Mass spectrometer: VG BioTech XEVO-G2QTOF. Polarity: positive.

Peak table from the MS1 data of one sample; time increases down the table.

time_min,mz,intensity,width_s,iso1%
3.82,135.114,1.6e2,6,-
3.83,917.227,2.7e2,3,-
3.83,650.250,2.2e2,6,-
3.83,425.147,1.6e2,3,-
3.83,283.059,1.2e2,3,-
3.84,533.268,3.2e2,2,-
3.84,511.200,1.5e2,3,-
3.84,932.282,1.5e2,6,-
3.84,645.180,1.3e2,3,-
3.84,365.135,2.1e2,10,-
3.84,183.100,1.7e2,11,-
3.85,209.157,2.9e2,5,-
3.85,446.180,2.3e2,3,-
3.85,533.250,2.0e2,3,-
3.85,678.221,1.7e2,2,-
3.85,169.977,3.0e2,2,-
3.85,171.993,1.9e2,11,-
3.86,130.964,2.8e2,6,-
3.86,325.079,2.0e2,4,-
3.86,283.054,1.5e2,4,-
3.86,154.159,1.5e2,2,-
3.86,167.106,1.2e2,5,-
3.86,111.021,3.5e2,2,-
3.86,917.273,2.7e2,2,-
3.86,365.121,1.6e2,2,-
3.87,517.144,4.2e2,3,-
3.87,355.098,2.5e2,1,-
3.87,432.251,2.1e2,3,-
3.88,189.128,3.0e2,5,-
3.88,181.122,2.1e2,6,-
3.88,128.947,1.7e2,3,-
3.88,149.928,1.2e2,6,-
3.89,123.078,2.2e2,4,-
3.89,650.189,1.7e2,3,-
3.89,369.192,1.7e2,5,-
3.90,177.053,4.3e2,6,-
3.90,432.260,2.4e2,4,-
3.91,449.107,2.9e2,3,-
3.91,624.289,2.6e2,5,-
3.91,314.143,2.1e2,5,-
